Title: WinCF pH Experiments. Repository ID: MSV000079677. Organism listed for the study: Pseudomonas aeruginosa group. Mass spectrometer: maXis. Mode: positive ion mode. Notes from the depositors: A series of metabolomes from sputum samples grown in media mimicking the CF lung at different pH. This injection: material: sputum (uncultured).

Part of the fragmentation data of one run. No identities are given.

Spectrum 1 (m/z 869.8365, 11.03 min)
> 89.9170 33
> 122.9852 24
> 124.1250 50
> 142.0076 23
> 145.1233 23
> 146.0901 25
> 148.1324 26
> 149.1189 40
> 150.1105 105
> 150.1694 29
> 162.1542 23
> 165.1646 172
> 166.1501 24
> 166.1676 57
> 167.1541 23
> 182.1017 22
> 189.1602 26
> 202.2352 23
> 204.1836 95
> 205.1646 43
> 205.1963 46
> 206.1527 35
> 206.1886 109
> 206.8040 27
> 207.1860 999
> 208.1714 357
> 208.2318 27
> 209.1697 388
> 209.1991 115
> 210.1770 122
> 211.1786 28
> 211.2383 24
> 212.2602 30
> 264.3164 24
> 685.6443 28
> 810.8198 27

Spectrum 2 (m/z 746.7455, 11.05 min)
> 80.9046 98
> 109.1356 67
> 155.0566 85
> 164.0556 134
> 166.0250 72
> 184.1292 999
> 184.1598 65
> 186.1345 69
> 197.0693 80
> 204.1906 80
> 309.0553 67
> 386.3626 83
> 442.4141 98
> 495.4405 67
> 552.4950 178
> 567.7250 76
> 603.7223 79
> 605.7414 248
> 606.7447 256
> 607.5726 159
> 607.7266 79
> 608.5790 182
> 608.7081 73
> 662.5119 76
> 663.6565 290
> 664.6515 79
> 664.7192 67
> 683.6271 69
> 684.6595 69
> 685.6445 368
> 685.7258 82
> 686.6490 269
> 687.6496 105
> 688.6682 69
> 705.6996 161
> 707.7280 69

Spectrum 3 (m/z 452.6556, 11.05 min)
> 95.1176 47
> 119.1225 63
> 125.1686 59
> 128.1420 41
> 138.1395 51
> 187.0897 51
> 187.2020 51
> 208.7900 39
> 249.7611 30
> 289.2282 63
> 318.2198 48
> 334.3535 60
> 335.3940 36
> 347.3646 62
> 355.3917 59
> 408.3511 36
> 436.3466 47
> 449.4630 62
> 450.2304 33
> 450.4202 38
> 452.6559 999

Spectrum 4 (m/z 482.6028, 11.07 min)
> 97.1181 83
> 98.1099 80
> 111.1350 69
> 121.1173 75
> 123.0568 75
> 144.1090 94
> 163.9137 82
> 170.1306 76
> 198.2465 120
> 203.7761 76
> 211.7964 100
> 225.9943 78
> 226.2852 472
> 227.2899 84
> 230.2817 405
> 241.3049 70
> 256.2992 90
> 258.3174 999
> 259.3208 235
> 268.3386 72
> 285.2155 72
> 286.3528 343
> 287.3575 212
> 303.1445 89
> 310.3859 69
> 321.8482 81
> 457.8452 71

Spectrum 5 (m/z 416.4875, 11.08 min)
> 123.1340 44
> 124.0489 51
> 132.1201 30
> 149.0814 57
> 165.1121 38
> 180.2037 56
> 217.1677 45
> 227.1163 27
> 254.1752 45
> 275.0084 49
> 313.2474 50
> 320.1351 80
> 328.3177 47
> 340.3962 46
> 358.3303 35
> 368.2573 45
> 371.2733 36
> 371.3002 49
> 374.2671 53
> 376.2773 60
> 382.3674 23
> 396.4855 37
> 414.3119 29
> 414.4522 48
> 416.4869 999

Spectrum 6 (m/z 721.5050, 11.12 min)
> 104.0998 86
> 161.1289 78
> 167.0332 104
> 182.0081 107
> 184.0712 999
> 185.0804 183
> 219.1774 93
> 265.2667 86
> 297.1951 100
> 349.2535 90
> 452.5256 93
> 453.5396 112
> 454.4969 105
> 466.5368 145
> 482.5193 142
> 495.2722 81
> 552.3310 83
> 556.2890 81
> 577.5195 93
> 584.4908 86
> 605.5579 92
> 607.3888 187
> 608.3876 197
> 625.5007 168
> 636.7365 80
> 663.4465 154
> 663.5211 121
> 664.4518 116
> 682.4838 93
> 685.4242 92
> 718.8091 337
> 719.7161 92
> 719.8174 121
> 719.8300 175
> 719.9294 81
> 719.9828 111

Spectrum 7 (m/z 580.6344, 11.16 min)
> 128.1429 51
> 193.1935 49
> 254.2833 768
> 255.2856 224
> 256.2592 88
> 257.2669 57
> 268.2958 144
> 281.9307 73
> 282.3138 999
> 283.3212 84
> 284.2979 100
> 285.2935 70
> 286.3016 54
> 296.3253 72
> 298.3195 66
> 298.3436 50
> 312.3581 65
> 338.3802 51
> 380.4277 83
> 409.3621 61
> 423.4775 58
> 454.4833 50
> 464.5192 79
> 476.5040 61
> 478.5325 51
> 483.5310 62
> 492.5489 352
> 493.5432 124
> 494.5596 86
> 497.2755 54
> 506.6947 52
> 507.5586 55
> 510.5675 55
> 520.5706 52
> 562.5786 65
> 578.6017 75

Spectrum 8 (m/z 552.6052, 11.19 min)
> 203.1829 171
> 212.2322 129
> 226.2518 476
> 227.2615 134
> 253.7997 151
> 254.2829 999
> 255.2853 229
> 256.2631 158
> 257.2664 140
> 264.2766 154
> 268.2630 245
> 268.2950 294
> 270.2751 607
> 270.3141 140
> 282.3117 667
> 283.3180 697
> 296.3330 218
> 298.3121 225
> 311.2918 527
> 312.3407 140
> 324.3204 156
> 353.0226 131
> 415.3889 187
> 433.0541 125
> 436.4758 142
> 452.5194 142
> 464.5193 389
> 465.5218 323
> 482.5265 182
> 492.5484 167
> 510.5547 222
> 520.5796 291
> 534.5480 145
> 550.5903 520
> 550.6224 460
> 552.6062 480

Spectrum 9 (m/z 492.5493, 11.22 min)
> 97.1053 157
> 109.1033 109
> 124.0876 128
> 139.1459 128
> 168.1042 126
> 169.0436 126
> 226.2589 95
> 240.2741 114
> 242.2859 123
> 253.2564 126
> 256.2630 128
> 262.0979 123
> 266.2818 93
> 268.2982 100
> 271.3169 104
> 282.2726 147
> 282.3116 90
> 284.0287 173
> 284.2934 104
> 286.3071 119
> 308.2942 135
> 331.3652 114
> 366.2017 142
> 405.2682 135
> 442.5219 126
> 445.2902 147
> 454.4898 116
> 477.5179 126
> 478.5262 221
> 489.2960 159
> 490.3393 109
> 490.3958 93
> 490.5222 256
> 490.5288 275
> 490.6996 166
> 492.5474 999

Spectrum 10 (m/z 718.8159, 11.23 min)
> 98.9830 57
> 109.1053 50
> 184.0716 999
> 185.0789 68
> 186.1077 55
> 222.1219 45
> 249.1639 48
> 293.2784 63
> 339.2864 99
> 341.2840 55
> 379.2877 54
> 386.1747 47
> 390.3028 71
> 407.6848 47
> 416.3839 51
> 435.4211 46
> 438.4751 70
> 452.5146 54
> 462.3633 81
> 466.5269 64
> 467.5281 69
> 478.4436 47
> 482.5525 46
> 483.5529 63
> 510.5592 70
> 511.5726 47
> 557.5573 66
> 575.4929 46
> 577.5278 63
> 603.5461 74
> 607.3661 52
> 634.5934 47
> 715.5701 48
> 716.6447 52
> 716.7961 75
> 718.8175 309

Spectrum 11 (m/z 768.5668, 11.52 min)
> 109.0790 175
> 120.9685 283
> 137.1329 130
> 147.0715 126
> 148.9839 124
> 164.0096 369
> 184.0732 999
> 185.0768 220
> 195.0076 158
> 195.0985 130
> 217.1449 130
> 278.1882 119
> 282.3178 126
> 286.3333 119
> 311.3191 130
> 332.3123 144
> 351.0273 137
> 353.2579 122
> 371.2538 153
> 379.2592 124
> 466.5365 299
> 467.5409 196
> 468.5416 137
> 482.5286 211
> 511.5604 128
> 603.5232 117
> 627.5382 412
> 628.5389 119
> 709.5066 214
> 710.5120 128
> 711.5180 130
> 714.6550 119
> 725.5003 137
> 766.5275 149
> 766.8162 149
> 768.5767 241

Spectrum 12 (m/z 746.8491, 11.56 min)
> 125.0020 54
> 125.1042 66
> 135.1172 54
> 150.1388 63
> 163.1396 58
> 164.0115 126
> 182.0208 55
> 184.0423 57
> 184.0738 999
> 185.0752 74
> 205.1101 54
> 269.0144 56
> 279.2992 57
> 310.3124 55
> 339.2847 89
> 415.2422 61
> 421.2832 73
> 448.4348 62
> 466.5348 378
> 467.5358 239
> 482.5247 104
> 498.5970 61
> 524.5818 52
> 551.3247 60
> 573.6270 66
> 587.5316 74
> 603.5425 98
> 604.5462 103
> 605.5546 213
> 606.5438 66
> 607.5435 57
> 707.5184 57
> 743.8164 58
> 744.5828 83
> 744.8274 135
> 746.8498 192

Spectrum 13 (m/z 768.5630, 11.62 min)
> 120.9634 68
> 124.0877 68
> 124.9994 76
> 135.1168 66
> 164.0094 154
> 184.0730 999
> 185.0817 74
> 186.0779 83
> 191.1720 69
> 195.0045 171
> 198.9785 82
> 207.1701 76
> 223.1156 69
> 230.9232 72
> 287.3281 79
> 305.2550 66
> 341.2975 64
> 409.2558 70
> 421.2739 79
> 428.9049 76
> 443.3170 65
> 466.5339 229
> 467.5381 83
> 482.5353 65
> 501.7030 65
> 563.5343 70
> 605.5393 125
> 607.4988 66
> 625.5203 65
> 627.5281 173
> 629.5600 83
> 702.6552 66
> 708.4631 65
> 762.5679 74
> 765.6229 66
> 766.8066 95

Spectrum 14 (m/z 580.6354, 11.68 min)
> 124.0842 47
> 128.1407 45
> 137.1338 50
> 212.2292 53
> 230.8375 46
> 240.2674 67
> 242.2811 73
> 254.2824 999
> 255.2854 128
> 256.2608 215
> 256.2974 77
> 257.2686 50
> 263.2049 45
> 268.2966 89
> 269.3011 47
> 282.3117 958
> 283.3169 142
> 284.2915 66
> 284.3233 46
> 286.3114 62
> 296.3268 56
> 314.3111 45
> 341.2825 45
> 435.4856 45
> 464.5246 47
> 492.5468 264
> 493.5512 124
> 494.5697 60
> 508.5312 60
> 510.5558 118
> 520.5696 49
> 537.4028 63
> 562.5820 96
> 563.5800 52
> 578.2020 48
> 580.6322 209

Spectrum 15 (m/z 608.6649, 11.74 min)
> 107.0837 101
> 125.0715 109
> 147.0627 92
> 167.1512 97
> 195.1769 95
> 226.2518 104
> 228.2295 132
> 232.9836 104
> 250.2465 97
> 250.9576 97
> 254.2866 151
> 256.2653 269
> 268.2727 94
> 268.3023 189
> 269.2340 111
> 282.3132 999
> 283.3165 415
> 284.2918 276
> 287.1649 101
> 304.1223 104
> 329.3224 109
> 329.3549 94
> 454.5216 121
> 455.5052 116
> 466.5330 94
> 467.5345 95
> 480.5437 121
> 482.5264 94
> 493.5391 94
> 520.5688 291
> 538.5958 146
> 590.6172 213
> 591.6675 149
> 591.7448 104
> 606.6847 248
> 608.6613 269

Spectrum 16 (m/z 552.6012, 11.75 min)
> 133.0837 79
> 226.2509 238
> 230.2457 78
> 254.2804 791
> 255.2860 113
> 256.2634 91
> 268.2976 141
> 270.2767 175
> 270.3130 216
> 271.3148 125
> 282.2727 125
> 282.3133 999
> 283.2646 117
> 283.3166 166
> 284.2878 203
> 298.3048 80
> 310.3727 79
> 311.2889 107
> 348.2318 81
> 352.3782 98
> 414.1779 82
> 450.5041 132
> 455.5006 86
> 464.5123 279
> 465.5151 167
> 482.5242 128
> 483.5283 84
> 492.5495 323
> 493.5486 141
> 506.5669 149
> 510.5534 211
> 521.6538 75
> 534.5613 158
> 535.5555 208
> 550.5902 444
> 552.6046 285

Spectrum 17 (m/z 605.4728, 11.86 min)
> 107.9804 193
> 124.1114 187
> 137.1012 156
> 151.0889 151
> 152.0776 162
> 156.1715 156
> 166.0940 165
> 236.1650 142
> 240.2677 156
> 263.2707 142
> 266.2820 176
> 282.2780 148
> 282.3109 999
> 283.3229 154
> 284.2931 195
> 285.2968 246
> 310.2959 162
> 310.3484 148
> 321.2490 167
> 337.3134 184
> 357.2366 142
> 360.1768 151
> 411.3272 145
> 452.4778 145
> 475.3160 140
> 478.5271 151
> 483.5070 151
> 520.5798 301
> 552.5999 142
> 571.4916 162
> 586.5952 156
> 590.6217 290
> 591.6819 148
> 602.4695 170
> 603.5092 301
> 603.6166 190

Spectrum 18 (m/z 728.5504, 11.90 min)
> 47.0524 222
> 124.0895 132
> 129.0538 132
> 136.0074 143
> 152.1515 134
> 162.1297 145
> 164.0070 215
> 166.1013 143
> 184.0711 301
> 214.2149 130
> 239.8946 119
> 246.9343 121
> 262.2549 121
> 277.2119 132
> 279.2676 125
> 311.2602 121
> 334.3198 119
> 337.2751 999
> 339.2911 736
> 339.9550 132
> 340.2939 277
> 363.2896 259
> 364.2543 119
> 390.2782 268
> 392.2936 121
> 393.2942 204
> 452.4899 222
> 464.2960 134
> 466.5305 369
> 485.4373 138
> 545.4364 138
> 589.5507 165
> 669.4124 136
> 682.4811 130
> 725.5098 130
> 725.5782 162

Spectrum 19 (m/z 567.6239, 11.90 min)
> 110.1003 48
> 124.0851 48
> 165.0968 45
> 170.1925 45
> 182.1879 56
> 197.2069 46
> 224.2356 45
> 227.2580 67
> 236.2397 100
> 252.2654 219
> 254.2486 66
> 254.2802 114
> 255.2809 78
> 256.2618 78
> 264.0994 57
> 264.2671 999
> 265.2695 229
> 268.3000 78
> 282.2769 226
> 282.3144 748
> 283.2812 87
> 283.3198 131
> 284.2921 109
> 285.2989 50
> 298.3065 54
> 300.2804 62
> 452.4789 54
> 464.5186 91
> 492.5444 56
> 493.5586 45
> 510.5627 76
> 511.5643 78
> 520.5839 84
> 521.5799 68
> 564.6010 58
> 565.6364 61

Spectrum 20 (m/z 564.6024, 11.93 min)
> 118.9057 56
> 120.9868 51
> 133.0790 44
> 149.0289 55
> 177.1122 54
> 193.2046 53
> 226.2488 45
> 236.2332 64
> 236.9415 62
> 240.2635 65
> 252.2690 158
> 254.2431 49
> 254.2833 147
> 255.1916 47
> 264.2662 999
> 265.0761 44
> 265.2711 154
> 268.2693 74
> 268.2934 92
> 270.3119 105
> 282.2758 132
> 282.3127 401
> 283.2766 84
> 283.3162 141
> 284.2930 220
> 284.3456 54
> 286.2989 53
> 292.3008 45
> 437.4828 72
> 478.5269 49
> 492.5491 114
> 510.5580 118
> 511.5642 66
> 520.5784 102
> 548.5419 50
> 562.5870 89

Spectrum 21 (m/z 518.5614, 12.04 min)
> 88.0350 179
> 91.9322 224
> 97.0912 184
> 136.0883 219
> 137.0569 263
> 139.0796 323
> 143.1551 263
> 169.0919 303
> 180.1142 229
> 196.1166 268
> 198.2295 253
> 233.1809 353
> 235.1794 278
> 256.2948 259
> 262.1836 313
> 266.3033 209
> 269.2927 179
> 270.3162 313
> 276.2722 253
> 282.2747 204
> 283.1771 244
> 296.3249 189
> 301.1450 239
> 327.0214 234
> 356.2117 318
> 446.3458 199
> 473.3203 214
> 473.4068 278
> 475.4114 507
> 498.4865 239
> 512.6904 194
> 513.1675 273
> 515.4756 214
> 515.5341 452
> 516.4482 194
> 518.5629 999

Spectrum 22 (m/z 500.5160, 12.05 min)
> 97.0776 60
> 133.9244 46
> 144.1392 48
> 171.2131 40
> 179.1766 37
> 231.1701 34
> 237.1102 34
> 244.2614 46
> 252.2286 31
> 254.2784 51
> 254.3133 36
> 255.2842 31
> 265.7363 40
> 276.1107 40
> 286.3541 41
> 287.3270 44
> 317.2149 42
> 327.3347 33
> 337.2737 51
> 348.3328 48
> 352.8287 42
> 364.3276 42
> 379.2904 40
> 399.8032 46
> 411.2431 55
> 459.3491 34
> 463.9575 53
> 471.9770 43
> 479.5688 39
> 480.5095 34
> 494.3860 30
> 497.5439 116
> 498.2609 33
> 498.5515 100
> 500.5157 999

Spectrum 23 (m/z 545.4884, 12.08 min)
> 135.0034 194
> 165.0843 268
> 189.1597 239
> 198.1771 210
> 238.1403 190
> 238.2477 231
> 242.2468 182
> 251.1255 182
> 252.2612 194
> 252.2892 260
> 254.2505 351
> 264.2672 334
> 265.2900 334
> 266.2898 227
> 270.3156 182
> 278.1962 194
> 282.2717 198
> 283.2658 524
> 284.2614 339
> 284.2865 210
> 288.2415 198
> 291.2223 256
> 323.0662 206
> 343.1701 210
> 361.2314 260
> 380.4225 239
> 389.3762 264
> 425.3999 190
> 482.5258 210
> 485.3594 227
> 485.3900 248
> 502.5040 186
> 525.3128 206
> 543.5729 409
> 543.6620 215
> 545.4909 999

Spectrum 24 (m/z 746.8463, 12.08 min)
> 121.1163 38
> 125.1326 42
> 133.1002 40
> 135.1143 59
> 146.0334 51
> 164.0064 130
> 167.1801 55
> 184.0723 999
> 185.0770 138
> 186.0804 56
> 194.9999 41
> 213.1867 49
> 265.1670 53
> 311.2923 38
> 326.1641 44
> 335.6884 41
> 343.3027 46
> 361.2692 56
> 362.2825 49
> 466.5313 279
> 467.5374 279
> 482.5279 157
> 483.3733 41
> 491.5229 48
> 508.3716 41
> 603.5294 47
> 604.5247 41
> 605.5524 75
> 606.5506 61
> 621.4222 39
> 629.5454 41
> 684.5204 44
> 706.5018 44
> 744.5794 39
> 744.9127 40
> 746.8556 208

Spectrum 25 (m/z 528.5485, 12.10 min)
> 133.1047 139
> 198.2162 121
> 226.2646 116
> 238.2507 137
> 239.1290 121
> 240.2707 128
> 247.2010 134
> 254.2801 164
> 255.2835 450
> 256.2924 229
> 257.2634 123
> 267.2560 139
> 268.2970 217
> 269.3051 276
> 270.3079 296
> 282.3164 229
> 283.2851 143
> 284.3313 130
> 305.2753 128
> 325.3818 164
> 341.3570 188
> 416.4726 139
> 439.2658 121
> 443.2408 130
> 466.5480 123
> 505.2300 143
> 507.5721 157
> 508.5970 141
> 525.3022 119
> 525.5795 957
> 525.6202 152
> 525.6740 137
> 526.4883 116
> 526.5252 152
> 526.5812 284
> 528.5484 999

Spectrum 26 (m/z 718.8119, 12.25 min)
> 124.0861 77
> 132.1110 87
> 149.1287 62
> 166.0956 65
> 174.9263 82
> 184.0732 999
> 184.1273 68
> 185.0780 82
> 227.2489 84
> 237.0765 90
> 237.1775 68
> 265.2602 95
> 272.1482 74
> 284.9497 72
> 293.2809 125
> 313.2697 65
> 330.3192 65
> 337.1021 82
> 339.2811 132
> 353.2993 70
> 409.2622 65
> 453.3109 80
> 466.5407 105
> 475.4076 67
> 478.5333 65
> 481.5514 62
> 482.5203 67
> 510.5617 80
> 520.5795 67
> 577.5170 70
> 581.2561 72
> 715.7584 72
> 716.7370 68
> 716.8117 216
> 717.0733 88
> 718.8143 399

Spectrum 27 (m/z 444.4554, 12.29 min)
> 118.9692 70
> 125.0683 100
> 140.8888 56
> 158.9668 50
> 163.0731 91
> 167.1084 44
> 169.0798 78
> 176.1463 116
> 213.1028 49
> 228.1406 50
> 259.2866 64
> 275.1119 52
> 276.0325 81
> 289.3060 106
> 345.1878 64
> 351.2674 67
> 361.3340 61
> 363.8397 60
> 377.1618 70
> 398.1689 99
> 403.3699 36
> 405.8048 47
> 442.4427 83
> 444.4563 999

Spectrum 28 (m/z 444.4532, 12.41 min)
> 123.0441 45
> 124.0914 58
> 134.9982 40
> 160.0781 34
> 173.1324 42
> 213.1074 47
> 219.2064 44
> 229.2666 38
> 238.1608 27
> 270.0727 34
> 281.9207 53
> 282.3080 31
> 307.0828 42
> 330.2427 36
> 338.3436 51
> 355.0944 29
> 355.2779 32
> 371.2419 29
> 381.1424 21
> 389.2961 31
> 390.1123 23
> 401.2385 23
> 403.3795 34
> 425.2710 39
> 442.3419 35
> 442.4319 48
> 444.4546 999

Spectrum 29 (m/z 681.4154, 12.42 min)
> 103.0376 77
> 133.0629 74
> 148.1155 60
> 164.1120 75
> 197.2148 65
> 264.2635 125
> 264.3023 65
> 269.0023 61
> 270.0204 69
> 283.2740 66
> 292.2940 101
> 304.2886 60
> 325.1260 63
> 327.0667 82
> 347.3460 73
> 370.4036 60
> 381.1394 321
> 382.1831 63
> 399.1548 65
> 437.1956 90
> 437.2090 60
> 438.2648 62
> 457.1681 148
> 474.4364 60
> 481.5567 79
> 482.5201 66
> 483.5300 80
> 494.5486 73
> 495.5761 94
> 515.2723 69
> 520.5822 61
> 552.5295 68
> 608.4020 73
> 662.6862 62
> 679.6740 68
> 681.4156 999

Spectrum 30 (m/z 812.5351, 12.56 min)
> 125.0013 144
> 146.9801 125
> 147.9878 116
> 165.0382 128
> 183.9604 119
> 184.0706 999
> 185.0773 230
> 207.9984 650
> 218.1959 173
> 226.9526 114
> 227.2552 100
> 271.1592 110
> 289.2714 100
> 338.2715 130
> 368.1397 139
> 441.2299 137
> 462.3624 107
> 494.5693 194
> 511.5716 116
> 520.4352 137
> 571.4646 110
> 605.5526 112
> 609.2034 105
> 626.5085 132
> 627.5314 100
> 628.5128 137
> 629.5547 103
> 645.5502 148
> 669.4283 119
> 673.6006 105
> 751.5060 112
> 754.5128 107
> 755.5341 107
> 763.2852 112
> 766.9360 132
> 809.8564 146
